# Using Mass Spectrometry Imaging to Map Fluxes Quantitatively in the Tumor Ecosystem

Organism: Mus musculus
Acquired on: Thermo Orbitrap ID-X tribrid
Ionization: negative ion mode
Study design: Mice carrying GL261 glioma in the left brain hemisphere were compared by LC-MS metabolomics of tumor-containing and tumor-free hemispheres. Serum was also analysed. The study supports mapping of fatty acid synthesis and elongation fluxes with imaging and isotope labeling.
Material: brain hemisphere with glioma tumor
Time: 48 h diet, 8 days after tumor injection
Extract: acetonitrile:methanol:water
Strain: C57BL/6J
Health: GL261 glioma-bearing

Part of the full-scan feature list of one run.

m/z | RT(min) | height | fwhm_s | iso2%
834.528 | 0.66 | 6.6e6 | 7 | 11
416.761 | 0.66 | 1.7e6 | 5 | -
886.552 | 0.66 | 1.0e6 | 9 | -
788.545 | 0.66 | 6.0e5 | 7 | -
747.517 | 0.66 | 3.8e5 | 9 | -
883.532 | 0.66 | 3.7e5 | 9 | -
810.530 | 0.66 | 3.6e5 | 5 | 19
838.560 | 0.66 | 3.4e5 | 5 | -
786.528 | 0.66 | 2.7e5 | 5 | -
888.623 | 0.66 | 2.4e5 | 7 | -
92.726 | 0.66 | 2.3e5 | 7 | -
465.304 | 0.66 | 2.2e5 | 5 | -
748.485 | 0.66 | 2.1e5 | 7 | -
724.486 | 0.66 | 2.0e5 | 7 | -
459.294 | 0.66 | 1.8e5 | 7 | -
832.514 | 0.66 | 1.7e5 | 7 | -
761.492 | 0.66 | 1.6e5 | 7 | -
473.283 | 0.66 | 1.6e5 | 7 | -
723.477 | 0.66 | 1.5e5 | 9 | -
393.769 | 0.66 | 1.4e5 | 7 | -
806.546 | 0.66 | 1.1e5 | 5 | -
747.479 | 0.66 | 1.1e5 | 7 | -
725.995 | 0.66 | 1.0e5 | 7 | -
736.987 | 0.66 | 1.0e5 | 11 | -
806.498 | 0.66 | 1.0e5 | 7 | -
735.478 | 0.66 | 1.0e5 | 9 | -
404.761 | 0.66 | 9.7e4 | 7 | -
773.532 | 0.66 | 9.0e4 | 5 | -
112.986 | 0.66 | 8.6e4 | 7 | -
738.500 | 0.66 | 8.6e4 | 7 | -
721.502 | 0.66 | 8.1e4 | 5 | -
392.761 | 0.66 | 7.6e4 | 7 | -
415.753 | 0.66 | 6.8e4 | 5 | -
92.837 | 0.66 | 6.2e4 | 7 | -
421.227 | 0.66 | 4.7e4 | 9 | -
419.278 | 0.66 | 4.4e4 | 7 | -
734.972 | 0.66 | 4.3e4 | 7 | -
83.025 | 0.66 | 3.3e4 | 11 | -
112.052 | 0.66 | 3.1e4 | 26 | -
85.029 | 0.66 | 3.0e4 | 28 | -
325.184 | 0.69 | 3.5e5 | 9 | 4
339.200 | 0.69 | 1.9e5 | 9 | -
760.514 | 0.69 | 1.3e5 | 7 | -
92.726 | 0.69 | 6.3e4 | 9 | -
265.148 | 0.69 | 5.3e4 | 9 | -
92.838 | 0.69 | 4.5e4 | 7 | -
379.753 | 0.69 | 4.1e4 | 7 | -
249.150 | 0.69 | 3.4e4 | 12 | -
367.358 | 0.69 | 3.3e4 | 9 | -
283.264 | 0.72 | 1.2e7 | 8 | 2
327.233 | 0.72 | 4.4e6 | 8 | 2
885.551 | 0.72 | 8.8e5 | 5 | -
298.943 | 0.72 | 5.5e5 | 9 | -
331.264 | 0.72 | 4.6e5 | 8 | -
311.169 | 0.72 | 3.3e5 | 10 | 6
329.248 | 0.72 | 2.7e5 | 8 | -
309.280 | 0.72 | 2.7e5 | 8 | -
307.264 | 0.72 | 2.2e5 | 8 | -
297.153 | 0.72 | 1.8e5 | 10 | -
857.520 | 0.72 | 1.6e5 | 7 | -
329.270 | 0.72 | 1.5e5 | 8 | -
173.496 | 0.72 | 1.4e5 | 10 | -
199.170 | 0.72 | 1.3e5 | 9 | -
303.223 | 0.72 | 1.3e5 | 10 | -
291.125 | 0.72 | 1.2e5 | 9 | -
239.067 | 0.72 | 8.9e4 | 7 | -
311.296 | 0.72 | 5.9e4 | 10 | -
337.311 | 0.72 | 4.4e4 | 7 | -
253.213 | 0.72 | 4.4e4 | 5 | -
70.816 | 0.72 | 3.5e4 | 8 | -
365.342 | 0.72 | 3.3e4 | 8 | -
192.115 | 0.72 | 3.3e4 | 8 | -
339.327 | 0.72 | 2.9e4 | 9 | -
303.233 | 0.75 | 1.6e7 | 8 | 2
255.233 | 0.75 | 1.2e7 | 10 | 1
293.176 | 0.75 | 7.4e6 | 8 | 1
281.249 | 0.75 | 6.8e6 | 10 | 6
279.233 | 0.75 | 2.4e6 | 10 | 7
313.238 | 0.75 | 1.1e6 | 10 | -
253.218 | 0.75 | 9.2e5 | 8 | 11
236.106 | 0.75 | 9.1e5 | 8 | -
221.155 | 0.75 | 6.6e5 | 8 | -
227.202 | 0.75 | 4.8e5 | 8 | -
305.248 | 0.75 | 4.1e5 | 10 | -
239.129 | 0.75 | 4.0e5 | 8 | -
195.139 | 0.75 | 2.2e5 | 7 | -
301.217 | 0.75 | 1.8e5 | 8 | -
248.080 | 0.75 | 1.5e5 | 8 | -
269.249 | 0.75 | 1.5e5 | 10 | -
301.238 | 0.75 | 1.3e5 | 8 | -
241.218 | 0.75 | 1.2e5 | 8 | -
277.218 | 0.75 | 1.2e5 | 8 | -
220.147 | 0.75 | 1.2e5 | 8 | -
225.186 | 0.75 | 6.0e4 | 8 | -
267.233 | 0.75 | 5.9e4 | 10 | -
748.525 | 0.75 | 5.2e4 | 15 | -
75.808 | 0.75 | 4.8e4 | 10 | -
309.171 | 0.75 | 4.7e4 | 8 | -
299.259 | 0.75 | 4.6e4 | 10 | -
241.181 | 0.75 | 4.1e4 | 7 | -
269.212 | 0.75 | 3.5e4 | 8 | -
297.243 | 0.75 | 3.1e4 | 10 | -
199.170 | 0.78 | 5.4e5 | 7 | -
293.171 | 0.78 | 4.0e5 | 8 | -
213.186 | 0.78 | 2.8e5 | 8 | -
790.539 | 0.78 | 2.4e5 | 8 | 25
185.154 | 0.78 | 1.9e5 | 5 | -
766.539 | 0.78 | 1.8e5 | 10 | -
746.512 | 0.78 | 1.6e5 | 10 | -
774.543 | 0.78 | 1.4e5 | 8 | 16
762.507 | 0.78 | 1.3e5 | 10 | -
271.228 | 0.78 | 9.0e4 | 10 | -
772.528 | 0.78 | 7.9e4 | 8 | -
750.543 | 0.78 | 6.7e4 | 8 | -
788.522 | 0.78 | 5.8e4 | 12 | -
738.508 | 0.78 | 5.8e4 | 8 | -
236.102 | 0.78 | 5.0e4 | 7 | -
764.521 | 0.78 | 4.4e4 | 10 | -
223.170 | 0.78 | 3.8e4 | 8 | -
171.136 | 0.78 | 3.8e4 | 7 | -
285.222 | 0.78 | 3.8e4 | 10 | -
722.512 | 0.78 | 3.7e4 | 12 | -
568.268 | 0.78 | 3.5e4 | 8 | -
336.327 | 0.78 | 3.3e4 | 8 | -
171.139 | 0.80 | 1.7e6 | 7 | -
171.137 | 0.80 | 2.2e5 | 7 | -
143.107 | 0.80 | 1.3e5 | 5 | -
158.125 | 0.80 | 1.2e5 | 7 | -
842.555 | 0.80 | 7.8e4 | 10 | -
169.123 | 0.80 | 7.1e4 | 8 | -
818.555 | 0.80 | 6.4e4 | 10 | -
866.556 | 0.80 | 6.1e4 | 10 | 29
203.129 | 0.80 | 5.1e4 | 7 | -
173.494 | 0.80 | 5.1e4 | 12 | -
213.150 | 0.80 | 4.2e4 | 5 | -
159.128 | 0.80 | 4.1e4 | 8 | -
619.289 | 0.80 | 3.9e4 | 10 | -
848.601 | 0.80 | 3.8e4 | 8 | -
183.139 | 0.80 | 3.8e4 | 8 | -
215.129 | 0.80 | 3.6e4 | 8 | -
215.165 | 0.80 | 3.3e4 | 8 | -
197.155 | 0.80 | 3.0e4 | 8 | -
103.040 | 0.83 | 4.7e5 | 17 | -
820.570 | 0.83 | 2.8e5 | 10 | -
157.121 | 0.83 | 1.6e5 | 12 | -
144.111 | 0.83 | 1.5e5 | 7 | -
141.092 | 0.83 | 1.2e5 | 5 | -
171.102 | 0.83 | 9.8e4 | 5 | -
157.119 | 0.83 | 8.4e4 | 7 | -
794.555 | 0.83 | 7.7e4 | 10 | -
159.102 | 0.83 | 6.4e4 | 5 | -
129.092 | 0.83 | 6.0e4 | 5 | -
870.586 | 0.83 | 5.1e4 | 10 | 23
165.092 | 0.83 | 4.6e4 | 8 | -
177.092 | 0.83 | 3.8e4 | 8 | -
159.130 | 0.83 | 3.6e4 | 7 | -
804.575 | 0.83 | 3.5e4 | 10 | -
844.569 | 0.83 | 3.5e4 | 8 | -
91.022 | 0.86 | 2.0e5 | 21 | -
163.076 | 0.86 | 1.1e5 | 7 | -
205.160 | 0.86 | 7.4e4 | 10 | -
187.007 | 0.86 | 6.6e4 | 7 | -
173.118 | 0.86 | 6.1e4 | 10 | -
185.118 | 0.86 | 5.6e4 | 7 | -
89.024 | 0.86 | 4.9e4 | 21 | -
201.113 | 0.86 | 4.4e4 | 7 | -
166.054 | 0.86 | 3.5e4 | 15 | -
459.203 | 0.86 | 3.4e4 | 8 | -
233.155 | 0.86 | 3.4e4 | 8 | -
199.134 | 0.86 | 3.2e4 | 10 | -
76.970 | 0.89 | 1.9e5 | 21 | -
171.103 | 0.89 | 1.9e5 | 7 | -
145.087 | 0.89 | 1.3e5 | 7 | -
242.176 | 0.89 | 1.1e5 | 7 | -
76.969 | 0.89 | 3.9e4 | 29 | -
115.075 | 0.89 | 3.4e4 | 15 | -
243.045 | 0.92 | 5.7e4 | 7 | -
313.119 | 0.92 | 5.1e4 | 9 | -
183.103 | 0.92 | 4.2e4 | 10 | -
174.059 | 0.95 | 8.7e4 | 7 | -
173.118 | 0.95 | 6.6e4 | 7 | -
93.035 | 0.95 | 5.0e4 | 5 | -
116.080 | 0.95 | 4.9e4 | 5 | -
189.113 | 0.95 | 4.1e4 | 9 | -
187.098 | 0.97 | 1.0e6 | 5 | -
157.087 | 0.97 | 8.0e4 | 12 | -
173.082 | 0.97 | 7.1e4 | 5 | -
584.356 | 0.97 | 5.7e4 | 10 | 7
524.278 | 0.97 | 4.5e4 | 14 | -
500.278 | 0.97 | 3.3e4 | 12 | -
480.310 | 0.97 | 3.0e4 | 12 | -
94.981 | 1.00 | 4.2e5 | 12 | -
556.325 | 1.00 | 2.0e5 | 9 | 4
76.970 | 1.00 | 1.7e5 | 9 | -
482.255 | 1.00 | 9.5e4 | 10 | -
582.341 | 1.00 | 4.4e4 | 9 | -
187.094 | 1.03 | 3.4e4 | 9 | -
91.022 | 1.06 | 2.0e5 | 12 | -
129.056 | 1.06 | 8.5e4 | 7 | -
89.024 | 1.09 | 8.2e4 | 12 | -
104.043 | 1.09 | 4.6e4 | 5 | -
101.024 | 1.09 | 4.4e4 | 9 | -
90.028 | 1.12 | 5.6e4 | 9 | -
128.035 | 1.15 | 4.2e4 | 9 | -
116.928 | 1.18 | 4.5e4 | 11 | -
75.009 | 1.21 | 5.8e5 | 7 | -
75.008 | 1.21 | 7.9e4 | 7 | -
94.981 | 1.24 | 4.7e5 | 17 | -
194.906 | 1.24 | 3.6e4 | 34 | -
76.970 | 1.40 | 1.6e5 | 22 | -
115.003 | 1.40 | 9.2e4 | 9 | -
108.996 | 1.40 | 3.4e4 | 23 | -
129.019 | 1.40 | 3.1e4 | 13 | -
75.009 | 1.46 | 5.8e5 | 19 | -
94.981 | 1.46 | 4.5e5 | 6 | -
75.008 | 1.46 | 1.0e5 | 15 | -
115.004 | 1.49 | 1.7e5 | 11 | 1
76.970 | 1.56 | 1.7e5 | 15 | -
91.022 | 1.56 | 1.6e5 | 23 | 3
89.024 | 1.59 | 1.4e6 | 8 | -
116.928 | 1.59 | 1.9e5 | 11 | -
112.052 | 1.62 | 3.7e4 | 11 | -
112.986 | 1.65 | 6.7e4 | 15 | -
117.929 | 1.65 | 3.1e4 | 10 | -
99.926 | 1.68 | 5.7e4 | 10 | -
76.970 | 1.72 | 1.4e5 | 11 | -
89.024 | 1.75 | 1.5e6 | 13 | -
94.981 | 1.75 | 5.1e5 | 35 | -
116.928 | 1.75 | 3.3e5 | 13 | -
112.985 | 1.75 | 7.8e4 | 9 | -
83.025 | 1.75 | 5.2e4 | 9 | -
112.052 | 1.75 | 3.5e4 | 15 | -
117.929 | 1.75 | 3.4e4 | 9 | -
99.926 | 1.78 | 6.4e4 | 11 | -
556.325 | 1.78 | 5.2e4 | 11 | -
89.024 | 1.81 | 3.2e5 | 13 | -
83.025 | 1.81 | 1.5e5 | 6 | -
237.125 | 1.81 | 3.5e4 | 11 | -
94.980 | 1.84 | 2.5e5 | 9 | -
134.047 | 1.84 | 4.1e4 | 7 | -
87.008 | 1.84 | 3.2e4 | 7 | -
482.255 | 1.87 | 2.1e5 | 5 | -
103.040 | 1.87 | 1.9e5 | 11 | -
91.022 | 1.87 | 1.5e5 | 7 | -
85.030 | 1.87 | 6.7e4 | 5 | -
236.005 | 1.87 | 6.1e4 | 5 | -
468.240 | 1.87 | 3.9e4 | 5 | -
90.028 | 1.90 | 1.1e5 | 41 | -
187.042 | 1.96 | 1.9e5 | 9 | 2
218.104 | 1.96 | 1.3e5 | 9 | -
89.024 | 2.00 | 6.5e5 | 6 | -
186.046 | 2.00 | 7.6e4 | 7 | -
89.024 | 2.03 | 4.8e6 | 13 | -
89.024 | 2.12 | 9.3e6 | 16 | 1
187.042 | 2.12 | 7.0e5 | 15 | -
186.046 | 2.12 | 1.6e5 | 13 | -
76.970 | 2.27 | 1.6e5 | 8 | -
91.022 | 2.30 | 1.2e5 | 10 | -
194.906 | 2.33 | 3.3e4 | 12 | -
154.947 | 2.33 | 3.1e4 | 10 | -
94.981 | 2.37 | 6.1e5 | 8 | -
76.970 | 2.40 | 2.2e5 | 12 | -
91.022 | 2.43 | 1.5e5 | 8 | 3
116.929 | 2.43 | 4.4e4 | 21 | -
103.040 | 2.46 | 2.7e5 | 27 | -
152.002 | 2.46 | 2.6e5 | 12 | 4
134.047 | 2.46 | 9.8e4 | 8 | -
172.958 | 2.46 | 3.4e4 | 23 | -
76.970 | 2.53 | 2.2e5 | 13 | -
95.980 | 2.59 | 3.5e4 | 25 | -
91.022 | 2.62 | 1.5e5 | 15 | -
134.047 | 2.65 | 7.5e5 | 13 | -
191.020 | 2.65 | 3.9e4 | 8 | -
94.981 | 2.69 | 6.6e5 | 11 | -
155.010 | 2.69 | 4.8e4 | 6 | -
201.112 | 2.72 | 3.3e4 | 27 | -
91.022 | 2.75 | 1.5e5 | 15 | -
76.970 | 2.78 | 2.3e5 | 25 | -
128.035 | 2.78 | 1.7e5 | 10 | -
100.053 | 2.81 | 5.0e4 | 8 | -
124.991 | 2.84 | 1.3e5 | 8 | 4
154.947 | 2.84 | 3.1e4 | 11 | -
94.981 | 2.88 | 7.1e5 | 21 | -
103.040 | 2.88 | 3.0e5 | 23 | -
255.233 | 2.88 | 7.7e4 | 127 | -
166.054 | 2.88 | 5.4e4 | 67 | -
112.052 | 2.88 | 4.1e4 | 29 | -
283.265 | 2.88 | 3.7e4 | 110 | -
79.957 | 2.88 | 3.4e4 | 10 | -
201.113 | 2.94 | 2.1e5 | 17 | -
94.980 | 2.94 | 1.2e5 | 21 | -
100.053 | 2.94 | 6.8e4 | 12 | -
194.906 | 2.94 | 3.3e4 | 31 | -
76.970 | 2.97 | 2.2e5 | 27 | -
89.025 | 3.00 | 2.7e5 | 12 | -
116.928 | 3.00 | 5.4e4 | 27 | -
91.040 | 3.00 | 3.4e4 | 14 | -
154.947 | 3.00 | 3.0e4 | 14 | -
91.022 | 3.04 | 1.3e5 | 15 | -
111.020 | 3.07 | 1.6e5 | 10 | -
94.981 | 3.10 | 5.7e5 | 8 | -
75.009 | 3.10 | 3.5e5 | 10 | -
103.040 | 3.10 | 2.5e5 | 13 | -
75.008 | 3.10 | 5.0e4 | 14 | -
146.046 | 3.10 | 3.6e4 | 12 | 8
103.040 | 3.13 | 2.5e5 | 8 | -
135.031 | 3.17 | 1.7e5 | 8 | -
306.058 | 3.17 | 4.9e4 | 13 | -
116.928 | 3.17 | 4.8e4 | 9 | -
75.009 | 3.20 | 5.3e5 | 13 | 1
89.024 | 3.20 | 2.2e5 | 8 | -
76.970 | 3.20 | 2.2e5 | 9 | -
75.008 | 3.20 | 7.0e4 | 8 | -
92.025 | 3.20 | 5.4e4 | 8 | 4
111.020 | 3.23 | 4.9e5 | 13 | 1
243.062 | 3.23 | 3.1e5 | 15 | 1
487.132 | 3.23 | 3.5e4 | 15 | 5
75.009 | 3.26 | 6.5e5 | 9 | 1
76.970 | 3.26 | 2.4e5 | 30 | -
89.024 | 3.26 | 2.2e5 | 11 | -
91.022 | 3.26 | 1.4e5 | 7 | -
146.046 | 3.26 | 9.1e4 | 13 | -
217.083 | 3.26 | 4.7e4 | 11 | -
127.076 | 3.26 | 3.1e4 | 11 | -
135.031 | 3.29 | 8.1e5 | 11 | -
78.919 | 3.29 | 2.1e5 | 5 | -
92.025 | 3.29 | 1.4e5 | 7 | 2
75.008 | 3.29 | 7.3e4 | 7 | -
94.980 | 3.32 | 9.9e4 | 13 | -
322.988 | 3.32 | 5.2e4 | 11 | 97
80.917 | 3.35 | 3.3e5 | 7 | -
78.919 | 3.35 | 2.9e5 | 11 | -
80.916 | 3.35 | 5.8e4 | 7 | -
94.981 | 3.41 | 6.5e5 | 13 | -
80.917 | 3.41 | 2.8e5 | 10 | -
270.946 | 3.41 | 5.0e4 | 15 | 97
187.072 | 3.45 | 4.6e4 | 11 | -
95.980 | 3.45 | 3.4e4 | 19 | -
154.947 | 3.48 | 3.3e4 | 10 | -
94.981 | 3.51 | 6.8e5 | 17 | -
91.022 | 3.51 | 1.5e5 | 17 | -
164.071 | 3.54 | 1.5e5 | 11 | -
172.958 | 3.54 | 3.9e4 | 13 | -
103.039 | 3.57 | 5.2e4 | 42 | -
191.020 | 3.57 | 3.1e4 | 15 | -
76.970 | 3.61 | 2.2e5 | 27 | -
91.022 | 3.61 | 1.4e5 | 10 | -
103.040 | 3.64 | 3.3e5 | 36 | -
164.072 | 3.64 | 3.2e5 | 11 | -
116.928 | 3.64 | 5.7e4 | 11 | -
172.958 | 3.70 | 4.5e4 | 8 | -
99.009 | 3.70 | 3.1e4 | 11 | -
254.016 | 3.73 | 1.1e5 | 32 | -
129.019 | 3.73 | 8.9e4 | 76 | -
166.054 | 3.73 | 7.1e4 | 54 | -
154.947 | 3.73 | 4.2e4 | 15 | -
151.026 | 3.80 | 6.3e4 | 6 | -
129.019 | 3.83 | 8.9e4 | 17 | -
116.928 | 3.83 | 7.4e4 | 21 | -
194.906 | 3.83 | 5.9e4 | 23 | -
94.981 | 3.86 | 6.5e5 | 28 | -
103.040 | 3.86 | 3.2e5 | 26 | -
91.022 | 3.86 | 1.3e5 | 22 | -
708.682 | 3.86 | 5.1e4 | 11 | -
708.349 | 3.92 | 6.1e4 | 15 | -
130.087 | 3.92 | 4.3e4 | 6 | -
134.894 | 3.92 | 4.2e4 | 8 | -
151.026 | 3.95 | 3.9e5 | 13 | -
178.072 | 3.99 | 3.2e4 | 17 | -
76.970 | 4.05 | 1.8e5 | 11 | -
130.087 | 4.08 | 2.9e5 | 11 | -
134.894 | 4.08 | 1.8e5 | 11 | -
89.024 | 4.11 | 1.6e5 | 13 | -
130.086 | 4.11 | 3.4e4 | 9 | -
267.069 | 4.14 | 1.6e5 | 9 | 10
267.067 | 4.14 | 3.7e4 | 9 | -
152.996 | 4.14 | 3.7e4 | 20 | 20
267.073 | 4.17 | 1.8e6 | 13 | 1
136.892 | 4.17 | 7.3e4 | 13 | -
230.103 | 4.17 | 4.7e4 | 9 | -
571.129 | 4.17 | 3.0e4 | 11 | -
134.895 | 4.20 | 2.2e5 | 9 | -
89.024 | 4.20 | 1.8e5 | 9 | 1
303.050 | 4.20 | 1.5e5 | 13 | 27
208.986 | 4.20 | 8.0e4 | 20 | 28
136.892 | 4.20 | 7.0e4 | 18 | -
94.981 | 4.23 | 5.2e5 | 11 | -
226.012 | 4.23 | 5.0e4 | 18 | 31
191.020 | 4.23 | 4.9e4 | 33 | -
173.009 | 4.23 | 3.5e4 | 28 | -
89.024 | 4.26 | 1.7e5 | 9 | -
135.030 | 4.26 | 7.9e4 | 9 | 3
99.009 | 4.26 | 4.8e4 | 16 | -
208.935 | 4.26 | 3.8e4 | 20 | -
147.030 | 4.26 | 3.0e4 | 22 | -
226.996 | 4.29 | 1.2e6 | 18 | 33
96.970 | 4.29 | 4.8e4 | 16 | -
135.030 | 4.32 | 2.1e5 | 7 | 1
226.993 | 4.32 | 8.1e4 | 22 | 35
142.998 | 4.32 | 3.8e4 | 18 | -
